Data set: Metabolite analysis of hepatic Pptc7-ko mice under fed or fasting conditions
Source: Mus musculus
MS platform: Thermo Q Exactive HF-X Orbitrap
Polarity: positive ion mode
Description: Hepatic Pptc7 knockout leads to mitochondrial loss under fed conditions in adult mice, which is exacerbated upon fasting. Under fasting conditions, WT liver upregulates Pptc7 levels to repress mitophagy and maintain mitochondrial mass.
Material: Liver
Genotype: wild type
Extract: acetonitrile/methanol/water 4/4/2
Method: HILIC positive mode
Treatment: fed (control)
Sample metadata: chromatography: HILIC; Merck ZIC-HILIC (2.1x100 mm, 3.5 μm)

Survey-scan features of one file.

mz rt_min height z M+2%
207.0781 9.03 3.8e5 - -
140.0015 9.04 3.0e6 1 -
200.0226 9.04 1.2e6 1 -
420.9697 9.04 9.6e5 - -
297.9904 9.04 8.7e5 - -
364.0158 9.04 7.3e5 - -
404.9923 9.04 5.9e5 1 -
282.0129 9.04 4.3e5 - -
154.0529 9.04 4.2e5 - -
154.1336 9.04 3.4e5 - -
151.1155 9.05 1.5e6 1 -
206.0771 9.06 3.8e6 - -
166.0834 9.06 2.0e6 1 -
241.0490 9.06 1.3e6 - -
304.0074 9.06 1.3e6 1 -
379.9933 9.06 9.4e5 1 -
126.0913 9.06 9.2e5 1 -
206.0271 9.06 7.1e5 - -
263.0309 9.06 7.0e5 - -
124.0757 9.06 6.4e5 - -
202.1546 9.07 2.7e6 1 -
167.1540 9.07 1.3e6 - -
143.1177 9.07 1.3e6 - -
323.0394 9.07 1.0e6 - -
338.9668 9.07 6.4e5 - -
225.0715 9.07 6.2e5 - -
182.0314 9.08 2.5e6 - -
117.1023 9.08 1.0e6 1 -
190.1546 9.08 4.4e5 - -
154.0835 9.09 4.1e5 - -
152.0703 9.10 6.6e5 - -
188.1753 9.11 6.7e5 - -
100.0872 9.12 9.2e5 - -
164.0736 9.12 5.6e5 - -
148.0966 9.12 4.7e5 - -
111.0919 9.13 5.7e5 - -
79.9902 9.14 8.3e5 - -
225.2069 9.14 7.5e5 - -
533.0642 9.14 6.7e5 1 18
245.1491 9.14 6.7e5 - -
244.1109 9.14 6.2e5 - -
202.0682 9.14 6.0e5 - -
139.0500 9.14 4.2e5 - -
511.1343 9.14 4.0e5 1 -
203.0522 9.15 2.3e6 1 -
157.0969 9.15 4.5e5 - -
298.3210 9.15 4.0e5 - -
439.4361 9.15 3.8e5 - -
437.1925 9.15 3.6e5 - -
139.0977 9.15 3.5e5 - -
144.0475 9.16 2.7e6 - -
106.0865 9.17 4.8e5 - -
145.1081 9.18 1.4e6 - -
118.0047 9.18 6.7e5 - -
118.0185 9.18 3.9e5 - -
211.0994 9.19 3.8e6 1 -
118.1695 9.19 2.5e6 - -
140.1754 9.19 1.0e6 - -
262.1869 9.19 8.8e5 - -
218.1494 9.19 8.7e5 - -
118.1102 9.19 5.9e5 - -
203.1208 9.19 4.9e5 - -
686.1353 9.19 4.4e5 2 -
541.5044 9.19 3.6e5 - -
118.0023 9.20 2.0e6 - -
382.1898 9.20 9.5e5 - -
139.9594 9.20 8.6e5 - -
780.5489 9.20 6.8e5 - -
118.4010 9.21 1.1e6 - -
117.7723 9.21 1.1e6 - -
142.0747 9.21 3.9e5 - -
74.0969 9.22 3.6e6 - -
222.0707 9.22 5.0e5 - -
119.0833 9.23 3.0e6 1 -
200.0763 9.23 9.7e5 - -
262.2008 9.23 6.4e5 - -
159.1124 9.23 5.5e5 - -
157.5726 9.23 5.3e5 - -
217.1654 9.23 4.8e5 - -
114.0889 9.23 3.6e5 - -
216.0538 9.24 2.6e6 - -
273.1204 9.24 1.6e6 - -
298.0566 9.24 1.3e6 - -
162.0497 9.24 1.1e6 - -
258.1439 9.24 1.0e6 - -
251.1956 9.24 8.9e5 - -
282.0792 9.24 5.3e5 - -
195.5989 9.24 4.7e5 - -
374.0427 9.24 4.6e5 - -
279.0621 9.24 4.1e5 - -
317.1552 9.24 3.9e5 - -
495.1562 9.24 3.6e5 - -
141.0649 9.25 1.8e6 - -
162.0757 9.25 9.8e5 - -
333.1325 9.25 9.6e5 - -
241.1028 9.25 8.9e5 - -
396.1167 9.25 4.0e5 - -
167.0482 9.26 2.9e6 - -
279.0381 9.26 2.8e6 1 -
263.0606 9.26 1.8e6 - -
320.0645 9.26 1.6e6 1 -
102.0553 9.26 8.0e5 - -
225.0290 9.26 6.6e5 - -
511.1340 9.26 6.5e5 - -
184.0026 9.26 3.9e5 - -
184.0451 9.26 3.8e5 - -
230.1858 9.26 3.4e5 - -
139.6627 9.27 5.5e5 - -
140.4749 9.27 5.1e5 - -
104.3683 9.29 1.0e6 - -
103.8473 9.29 9.9e5 - -
180.0863 9.30 8.4e5 - -
277.1153 9.31 6.0e5 - -
94.0656 9.31 4.8e5 - -
258.1694 9.31 3.6e6 1 -
105.1043 9.31 3.2e6 1 -
176.0106 9.31 1.7e6 - -
116.0470 9.31 7.4e5 - -
201.0629 9.31 4.1e5 - -
104.3676 9.33 1.3e6 - -
103.8479 9.33 1.3e6 - -
90.0917 9.34 9.7e5 - -
198.0968 9.34 4.4e5 - -
104.0398 9.35 1.3e6 - -
383.1152 9.35 5.0e5 - -
229.1542 9.35 3.7e5 - -
244.0787 9.35 2.0e6 1 -
74.0970 9.36 2.3e6 - -
240.1200 9.36 6.7e5 - -
103.8482 9.37 8.3e5 - -
85.0288 9.37 5.9e5 - -
219.0261 9.37 5.3e5 - -
780.5500 9.38 8.7e5 - -
204.0557 9.38 8.5e5 - -
135.1146 9.39 1.2e6 - -
517.0872 9.39 1.1e6 1 -
123.0440 9.39 6.3e5 - -
437.1923 9.39 3.9e5 - -
119.0491 9.39 3.4e5 - -
104.9924 9.40 3.5e6 - -
90.0917 9.40 2.5e6 - -
136.0754 9.40 1.5e6 1 -
165.0542 9.40 1.3e6 - -
495.1569 9.40 9.6e5 1 -
104.0515 9.42 4.3e5 - -
207.0786 9.42 3.9e5 - -
138.0578 9.43 4.5e5 - -
104.1627 9.43 4.0e5 - -
202.0682 9.44 6.0e5 - -
471.1025 9.44 3.4e5 - -
379.9933 9.45 5.0e5 - -
124.0868 9.46 7.3e5 - -
84.0812 9.46 6.0e5 - -
189.0866 9.47 3.7e6 1 -
130.0497 9.47 2.1e6 1 -
233.0504 9.47 6.8e5 - -
84.0448 9.47 5.1e5 - -
171.0761 9.47 5.0e5 - -
172.0600 9.47 4.7e5 - -
420.9697 9.47 3.4e5 - -
260.1487 9.48 8.9e5 1 -
148.0965 9.49 5.8e5 - -
104.0710 9.49 4.6e5 - -
111.0917 9.51 5.4e5 - -
74.0970 9.53 3.3e6 - -
319.1357 9.53 1.5e6 1 -
106.0864 9.53 1.1e6 - -
124.0869 9.53 1.0e6 - -
680.4789 9.53 5.4e5 - -
262.9810 9.54 2.2e6 1 -
344.9838 9.54 9.0e5 - -
247.0034 9.54 8.2e5 - -
119.0814 9.56 4.1e5 - -
104.0374 9.57 4.1e5 - -
111.0917 9.58 5.4e5 - -
471.1028 9.58 3.9e5 1 -
104.1762 9.60 6.4e5 - -
160.0366 9.61 3.7e6 1 -
146.0186 9.61 3.4e6 - -
186.9950 9.61 2.8e6 - -
319.1356 9.61 1.5e6 1 -
268.9978 9.61 1.2e6 1 -
124.0869 9.61 1.2e6 - -
225.2069 9.61 1.1e6 - -
100.0872 9.61 7.4e5 - -
115.1231 9.61 4.2e5 - -
201.1957 9.61 3.7e5 - -
128.9534 9.62 6.1e5 - -
144.1016 9.62 5.8e5 1 -
69.0453 9.65 4.2e5 - -
410.1041 9.68 9.7e5 1 -
276.1799 9.68 6.8e5 1 -
432.0862 9.68 4.1e5 - -
304.1020 9.70 6.1e5 1 -
455.1255 9.71 1.6e6 1 7
164.1279 9.71 6.8e5 1 -
477.1077 9.71 4.1e5 1 -
174.1234 9.72 3.8e6 1 -
497.1328 9.72 1.9e6 1 5
519.1151 9.72 9.7e5 1 -
